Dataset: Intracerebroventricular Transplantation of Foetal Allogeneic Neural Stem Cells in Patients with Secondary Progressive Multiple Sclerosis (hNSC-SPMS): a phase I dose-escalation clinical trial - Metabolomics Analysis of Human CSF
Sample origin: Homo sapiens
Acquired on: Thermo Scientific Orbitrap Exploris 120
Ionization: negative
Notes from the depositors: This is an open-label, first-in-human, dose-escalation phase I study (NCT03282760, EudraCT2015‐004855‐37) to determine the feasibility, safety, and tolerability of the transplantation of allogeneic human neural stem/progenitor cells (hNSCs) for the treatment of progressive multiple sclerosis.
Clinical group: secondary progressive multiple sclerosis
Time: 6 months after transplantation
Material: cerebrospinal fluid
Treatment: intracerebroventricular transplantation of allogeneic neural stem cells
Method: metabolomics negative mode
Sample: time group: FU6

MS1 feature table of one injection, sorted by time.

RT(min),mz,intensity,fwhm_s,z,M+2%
2.55,602.0892,5.0e5,1,1,-
2.55,543.4816,3.6e5,1,1,-
2.55,295.1892,1.3e5,1,-,-
2.55,161.9136,1.3e5,6,-,-
2.55,621.4588,1.2e5,1,-,-
2.55,160.9373,9.2e4,3,-,-
2.55,466.3099,7.3e4,2,-,-
2.55,417.3406,5.6e5,5,-,-
2.55,659.0272,4.5e5,2,1,40
2.55,575.1748,4.2e5,1,-,-
2.55,248.0799,3.6e5,7,-,-
2.55,433.1027,3.6e5,1,-,-
2.55,216.8538,2.7e5,20,-,-
2.55,329.2883,1.6e5,5,-,-
2.55,403.3248,1.0e5,6,-,-
2.55,121.0295,9.6e4,3,-,-
2.55,669.2986,9.1e4,5,-,-
2.55,462.1162,9.0e4,6,-,-
2.55,171.1391,8.5e4,5,-,-
2.55,510.0598,8.1e5,2,1,24
2.55,650.0890,4.3e5,1,-,-
2.55,652.0860,2.7e5,1,-,-
2.55,786.0543,2.2e5,1,-,-
2.55,676.1078,1.9e5,1,-,-
2.55,932.1305,1.5e5,7,-,-
2.55,366.2173,1.3e5,2,-,-
2.55,377.2902,1.2e5,6,-,-
2.55,733.0642,1.2e5,3,-,-
2.55,788.0516,1.1e5,1,-,-
2.55,490.0698,9.6e4,1,-,-
2.55,526.2028,8.7e4,6,-,-
2.56,112.9880,7.1e5,19,-,-
2.56,487.0338,4.8e5,1,-,-
2.56,226.0072,3.6e5,2,-,-
2.56,785.0537,2.4e5,1,-,-
2.56,227.0045,2.4e5,1,-,-
2.57,391.0193,1.3e6,1,-,-
2.57,593.0791,9.3e5,1,-,-
2.57,671.0451,4.6e5,1,-,-
2.57,731.0665,2.1e5,2,-,-
2.57,150.0092,9.4e5,1,-,-
2.57,553.1094,8.5e5,1,-,-
2.57,727.0843,8.2e5,1,1,-
2.57,226.0615,8.2e5,2,-,-
2.57,726.0869,7.6e5,1,-,-
2.57,359.0473,7.0e5,1,-,-
2.57,285.0652,6.9e5,1,-,-
2.57,701.5939,4.0e5,2,-,-
2.57,299.0987,3.8e5,2,-,-
2.57,403.2883,3.5e5,2,-,-
2.57,375.0419,3.2e5,2,-,-
2.57,673.0428,2.7e5,1,-,-
2.57,112.9550,2.5e5,2,-,-
2.57,236.0963,2.5e5,18,-,-
2.57,103.0037,2.1e5,2,-,-
2.57,171.1026,1.5e5,2,-,-
2.58,373.0451,1.3e6,3,-,-
2.58,227.0219,9.8e5,1,-,-
2.58,725.0872,8.8e5,1,-,-
2.58,91.0211,8.7e5,2,-,-
2.58,300.0260,7.7e5,1,-,-
2.58,321.0627,6.9e5,1,-,-
2.58,74.9908,6.5e5,2,-,-
2.58,211.0464,5.8e5,1,-,-
2.58,74.9900,5.6e5,1,-,-
2.58,301.0233,5.0e5,2,-,-
2.58,559.0143,4.7e5,1,-,-
2.58,312.1721,3.6e5,2,-,-
2.58,293.1791,2.8e5,2,-,-
2.58,953.1216,2.8e5,3,-,-
2.58,408.2683,2.6e5,2,-,-
2.58,340.2034,2.6e5,3,-,-
2.58,159.0663,2.3e5,2,-,-
2.58,535.4023,2.2e5,2,-,-
2.58,180.0336,2.0e5,9,-,-
2.58,933.1284,1.8e5,5,-,-
2.58,80.9168,7.9e5,33,-,-
2.58,593.3730,3.7e5,2,-,-
2.58,275.0543,3.6e5,3,-,-
2.58,99.9258,2.8e5,3,-,-
2.58,534.3548,2.8e5,2,-,-
2.58,156.9446,2.1e5,4,-,-
2.58,277.0514,2.0e5,2,-,-
2.58,93.0205,1.8e5,5,-,-
2.59,869.1658,1.4e6,2,1,97
2.59,893.1559,1.3e6,6,1,60
2.59,543.4814,1.1e6,2,1,-
2.59,297.2434,6.3e5,1,-,-
2.59,595.1019,6.0e5,1,-,-
2.59,803.1059,6.0e5,2,1,53
2.59,473.3849,5.9e5,2,-,-
2.59,585.5287,5.5e5,2,-,-
2.59,671.0998,5.5e5,2,1,-
2.59,929.1326,3.7e5,6,1,-
2.59,653.0854,3.6e5,1,-,-
2.59,87.0088,3.0e5,6,-,-
2.59,702.5964,2.9e5,2,-,-
2.59,611.3838,2.1e5,2,-,-
2.59,597.0813,2.1e5,1,-,-
2.59,179.0562,2.0e5,2,-,-
2.59,127.8973,1.8e5,4,-,-
2.59,261.9846,1.7e5,2,-,-
2.59,676.1077,7.5e5,1,-,-
2.59,896.1847,5.4e5,2,-,-
2.59,283.2643,4.7e5,16,-,-
2.59,596.1023,4.0e5,1,-,-
2.59,536.3809,2.7e5,1,-,-
2.59,945.1832,2.3e5,2,-,-
2.59,103.0401,2.0e5,8,-,-
2.59,449.2945,1.5e5,4,-,-
2.60,367.2618,1.2e6,11,-,-
2.60,587.3391,5.8e5,1,-,-
2.60,125.9003,3.0e5,14,-,-
2.60,441.2629,2.7e5,2,-,-
2.60,589.3361,2.0e5,1,-,-
2.60,611.3295,2.0e5,1,-,-
2.60,617.4824,1.7e5,5,-,-
2.60,655.0677,1.1e5,4,-,-
2.60,187.0976,9.5e4,2,-,-
2.60,160.9375,8.8e4,5,-,-
2.60,471.2641,7.5e4,4,-,-
2.60,215.0328,7.2e4,2,-,-
2.60,307.1945,7.0e4,2,-,-
2.60,669.1750,1.2e5,2,-,-
2.60,709.0556,9.5e4,3,-,-
2.60,520.3934,8.5e4,10,-,-
2.61,513.0878,5.5e5,1,1,57
2.61,537.1321,4.1e5,2,1,-
2.61,387.0608,2.9e5,1,-,-
2.61,646.1311,1.0e5,2,-,-
2.61,786.1084,8.2e4,4,-,-
2.61,445.0848,1.0e6,1,1,25
2.61,655.4218,2.0e5,1,-,-
2.61,659.0271,1.8e5,2,1,-
2.61,720.1497,1.2e5,7,-,-
2.61,477.1109,1.2e5,1,-,-
2.61,279.1636,8.6e4,4,-,-
2.61,786.1447,7.5e4,4,-,-
2.61,403.3248,7.0e4,4,-,-
2.62,573.0909,1.2e6,2,1,64
2.62,647.1098,1.2e6,1,1,65
2.62,357.0137,5.7e5,2,1,25
2.62,674.1285,4.9e5,1,1,-
2.62,392.3094,2.7e5,10,-,-
2.62,450.0431,1.9e5,2,-,-
2.62,723.1079,1.7e5,2,-,-
2.62,377.0037,1.7e5,2,-,-
2.62,577.0850,1.6e5,2,-,-
2.62,298.0507,1.1e5,2,-,-
2.62,934.1291,8.7e4,4,-,-
2.62,555.1069,8.1e4,1,-,-
2.62,372.0647,1.0e6,1,-,-
2.62,616.1048,8.7e5,2,1,23
2.62,373.0627,7.9e5,1,-,-
2.62,389.0765,6.6e5,1,1,-
2.62,78.9189,5.3e5,30,-,-
2.62,299.0440,4.6e5,1,-,-
2.62,600.1099,4.2e5,2,1,19
2.62,167.0201,2.3e5,2,-,-
2.62,507.0852,2.2e5,1,-,-
2.62,277.2174,1.6e5,2,-,-
2.62,525.0775,1.4e5,2,-,-
2.62,223.7983,1.2e5,3,-,-
2.62,284.2676,1.2e5,2,-,-
2.62,671.0450,1.2e5,2,-,-
2.62,392.3173,1.1e5,8,-,-
2.62,224.8035,1.1e5,4,-,-
2.62,535.0984,1.1e5,1,-,-
2.62,146.0346,7.6e4,5,-,-
2.62,168.9894,7.4e4,4,-,-
2.63,861.0745,3.2e5,5,1,69
2.63,275.0364,8.2e4,4,-,-
2.63,649.0889,1.4e6,2,1,68
2.63,725.0871,1.2e6,1,1,72
2.63,391.0194,5.4e5,2,1,-
2.63,449.0434,5.3e5,2,-,-
2.63,676.1081,3.9e5,1,1,50
2.63,327.2330,3.4e5,1,-,-
2.63,595.1018,3.3e5,2,1,-
2.63,553.1091,2.5e5,2,1,-
2.63,451.0402,1.8e5,2,-,-
2.63,752.1056,1.7e5,1,-,-
2.63,467.1235,1.2e5,1,-,-
2.63,433.0119,1.2e5,1,-,-
2.63,509.0644,8.4e4,2,-,-
2.63,545.0623,7.3e4,2,-,-
2.63,527.0564,6.8e4,1,-,-
2.64,789.1445,5.7e5,5,1,49
2.64,671.2678,4.5e5,1,-,-
2.64,613.0758,2.9e5,2,1,36
2.64,649.0529,2.7e5,2,1,54
2.64,810.1318,1.8e5,5,-,-
2.64,753.2264,1.8e5,1,-,-
2.64,451.0226,9.9e4,1,-,-
2.64,731.0477,8.1e4,2,-,-
2.64,576.0877,2.8e5,1,-,-
2.64,826.1430,7.0e4,3,-,-
2.64,537.1141,1.5e5,2,-,-
2.64,93.0206,1.2e5,2,-,-
2.65,569.4973,2.0e5,2,-,-
2.65,169.8338,1.4e5,7,-,-
2.65,954.1231,8.5e4,4,-,-
2.65,647.4746,7.2e4,1,-,-
2.65,674.1286,6.4e5,1,1,35
2.65,298.0463,4.6e5,2,-,-
2.65,315.0578,4.4e5,1,-,-
2.65,657.1383,1.4e5,1,-,-
2.65,819.1361,1.4e5,2,1,-
2.65,316.0744,1.0e5,2,-,-
2.65,372.2940,9.8e4,4,-,-
2.66,537.1321,7.3e5,1,-,-
2.66,65.0145,4.4e5,5,-,-
2.66,387.2752,9.1e4,3,-,-
2.66,725.0871,1.3e6,1,1,74
2.66,752.1060,3.0e5,1,-,-
2.66,368.2655,2.3e5,9,-,-
2.66,93.0206,1.4e5,4,-,-
2.66,509.0100,1.1e5,1,-,-
2.66,598.0810,9.2e4,2,-,-
2.66,579.0704,7.7e4,7,-,-
2.66,657.0473,7.7e4,3,-,-
2.66,351.0521,7.6e4,5,-,-
2.67,375.2752,7.5e5,1,1,-
2.67,513.0877,5.8e5,1,1,59
2.67,477.1110,2.8e5,2,-,-
2.67,351.2306,2.7e5,1,-,-
2.67,540.1071,1.0e5,1,-,-
2.67,157.0870,9.4e4,6,-,-
2.67,71.0139,9.2e4,11,-,-
2.68,789.0347,3.6e5,1,1,46
2.68,463.3276,2.9e5,1,-,-
2.68,753.1040,2.8e5,2,1,-
2.68,115.0037,1.7e5,6,-,-
2.68,349.0551,1.6e5,5,-,-
2.68,749.0766,1.6e5,2,-,-
2.68,171.1391,1.2e5,7,-,-
2.68,551.3625,8.2e4,7,-,-
2.68,126.9359,8.1e4,8,-,-
2.68,419.1517,7.1e4,3,-,-
2.68,118.9269,1.3e6,29,-,-
2.68,623.2058,1.3e6,2,1,45
2.68,281.0702,7.4e5,2,-,-
2.68,659.0270,6.8e5,2,1,31
2.68,299.0809,6.5e5,2,-,-
2.68,315.0930,6.1e5,2,-,-
2.68,375.1140,5.3e5,2,-,-
2.68,275.0544,4.4e5,1,-,-
2.68,127.0013,3.5e5,2,-,-
2.68,593.1768,3.3e5,1,-,-
2.68,130.9573,2.9e5,2,-,-
2.68,121.0296,2.8e5,2,-,-
2.68,88.0040,2.7e5,9,-,-
2.68,119.9470,2.7e5,1,-,-
2.68,449.0979,2.5e5,1,-,-
2.68,156.9909,2.3e5,1,-,-
2.68,156.9123,2.2e5,2,-,-
2.68,163.0401,2.2e5,2,-,-
2.68,118.9695,2.2e5,1,-,-
2.68,165.0193,2.1e5,3,-,-
2.68,172.9579,2.1e5,1,-,-
2.68,180.0336,2.0e5,4,-,-
2.68,410.9953,1.8e5,1,-,-
2.68,611.3293,1.8e5,3,-,-
2.68,469.2924,1.8e5,2,-,-
2.68,161.9136,1.8e5,2,-,-
2.68,408.9978,1.6e5,2,-,-
2.68,101.0244,1.6e5,7,-,-
2.68,377.2903,1.4e5,7,-,-
2.68,117.0557,1.3e5,1,-,-
2.68,240.0772,1.3e5,2,-,-
2.68,527.2533,1.3e5,3,-,-
2.68,404.2933,1.2e5,2,-,-
2.68,215.0328,1.1e5,2,-,-
2.68,156.0013,1.0e5,1,-,-
2.68,465.1101,1.0e5,1,-,-
2.68,94.9251,9.6e4,8,-,-
2.68,585.5284,9.4e4,5,-,-
2.68,201.9575,8.5e4,3,-,-
2.68,179.0350,8.3e4,5,-,-
2.68,539.3263,6.9e4,6,-,-
2.68,466.3104,6.7e4,4,-,-
2.69,374.1169,9.4e5,2,1,-
2.69,89.0244,7.1e5,3,-,-
2.69,349.0727,6.4e5,2,1,14
2.69,116.9724,5.0e5,2,-,-
2.69,521.1372,4.8e5,2,1,-
2.69,221.1214,4.6e5,11,-,-
2.69,143.9915,3.5e5,1,-,-
2.69,785.0538,3.4e5,2,-,-
2.69,103.0401,3.4e5,2,-,-
2.69,94.9807,3.2e5,2,-,-
2.69,149.0608,3.2e5,1,-,-
2.69,129.0557,2.9e5,1,-,-
2.69,428.3380,2.7e5,2,-,-
2.69,317.0371,2.3e5,1,-,-
2.69,128.0353,2.3e5,2,-,-
2.69,323.1896,1.7e5,1,-,-
2.69,136.9912,1.5e5,2,-,-
2.69,112.9993,1.5e5,2,-,-
2.69,391.2889,1.4e5,2,-,-
2.69,825.1421,1.3e5,3,-,-
2.69,157.1235,1.2e5,3,-,-
2.69,115.0401,1.1e5,3,-,-
2.69,201.9061,1.0e5,5,-,-
2.69,129.0194,8.8e4,5,-,-
2.69,179.0562,8.5e4,3,-,-
2.69,112.0153,8.3e4,3,-,-
2.69,291.2001,8.2e4,5,-,-
2.69,217.8540,8.1e4,2,-,-
2.69,731.0665,1.1e6,2,1,50
2.69,227.2017,7.1e5,2,-,-
2.69,860.0909,5.7e5,3,-,-
2.69,348.0748,3.0e5,2,-,-
2.69,787.0514,2.6e5,2,1,-
2.69,611.3836,2.2e5,3,-,-
2.69,557.4970,2.2e5,1,-,-
2.69,408.2691,1.9e5,3,-,-
2.69,655.0684,1.9e5,3,-,-
2.69,309.1744,1.6e5,2,-,-
2.69,505.0515,1.4e5,1,-,-
2.69,89.0421,1.4e5,2,-,-
2.69,383.1567,1.3e5,1,-,-
2.69,365.0881,1.1e5,2,-,-
2.69,173.0455,8.5e4,8,-,-
2.69,549.2899,8.4e4,5,-,-
2.69,173.0819,8.2e4,2,-,-
2.69,509.2612,7.6e4,8,-,-
2.69,114.0197,7.4e4,3,-,-
2.69,134.0472,7.2e4,10,-,-
2.69,285.0831,6.8e4,4,-,-
2.69,821.1166,1.3e6,3,1,48
2.69,431.0871,5.1e5,1,1,31
2.69,167.0201,2.2e5,2,-,-
2.69,884.1120,1.5e5,2,1,50
2.69,309.2047,1.2e5,1,-,-
2.69,255.0877,9.8e4,2,-,-
2.69,446.0847,7.7e4,2,-,-
2.70,300.0256,7.2e5,2,-,-
2.70,373.0627,5.8e5,2,-,-
2.70,389.0765,4.2e5,2,-,-
2.70,463.0590,3.9e5,1,-,-
2.70,524.1118,2.3e5,2,-,-
2.70,587.1063,2.0e5,1,-,-
2.70,672.1493,1.2e5,5,-,-
2.70,589.0866,1.1e5,1,-,-
2.70,279.1637,9.3e4,5,-,-
2.70,857.0932,9.3e5,2,1,79
2.70,372.0647,7.0e5,2,-,-
2.70,431.0326,3.4e5,3,-,-
2.70,861.0908,3.2e5,2,1,-
2.70,525.2014,2.0e5,1,-,-
2.70,351.0522,6.4e4,1,-,-
2.71,597.0813,2.7e5,2,1,-
2.71,595.1018,1.5e5,2,-,-
2.71,649.0889,1.4e5,1,-,-
2.71,66.0098,1.1e5,11,-,-
2.71,596.1024,1.1e5,2,-,-
2.71,721.1467,1.0e5,5,-,-
2.71,535.4125,1.0e5,4,-,-
2.71,424.0736,9.7e4,5,-,-
2.71,571.1116,8.6e4,5,-,-
2.71,167.0452,7.9e4,1,-,-
2.71,413.3466,7.1e4,1,-,-
2.71,717.1052,8.4e5,1,1,34
2.71,789.0354,5.3e5,1,1,57
2.71,522.0826,4.4e5,2,-,-
2.71,523.0794,2.8e5,2,1,-
2.71,581.0496,1.4e5,5,-,-
2.71,418.3440,1.3e5,6,-,-
2.71,753.1022,9.0e4,1,-,-
2.71,377.2987,8.8e4,1,-,-
2.72,65.0145,5.0e5,5,-,-
2.72,118.0159,9.8e4,6,-,-
2.72,403.3247,8.7e4,4,-,-
2.73,648.1281,1.2e5,5,1,-
2.73,522.1006,1.1e5,4,-,-
2.73,433.3169,9.1e4,1,-,-
2.73,432.0324,8.1e4,3,-,-
2.73,519.1036,1.3e6,5,1,-
2.73,896.1838,1.3e6,5,1,63
2.73,463.3278,6.1e5,2,1,-
2.73,351.2307,4.2e5,1,-,-
2.73,439.2833,3.6e5,1,-,-
2.73,953.1236,3.3e5,4,1,-
2.73,900.1822,2.4e5,3,-,-
2.73,248.5817,1.4e5,11,-,-
2.73,441.2800,1.2e5,1,-,-
2.73,353.2276,1.0e5,1,-,-
2.73,295.1892,9.9e4,1,-,-
2.73,657.1021,8.2e4,2,-,-
2.73,818.1778,7.6e4,4,-,-
2.73,449.3119,7.5e4,1,-,-
2.73,557.4971,1.2e6,2,1,-
2.73,309.2048,5.2e5,1,-,-
2.73,635.4744,4.9e5,1,1,-
2.73,701.5941,4.6e5,2,1,-
2.73,323.1896,2.9e5,1,-,-
2.73,303.2329,2.5e5,1,-,-
2.73,631.5154,1.7e5,1,-,-
2.73,285.1603,1.2e5,1,-,-
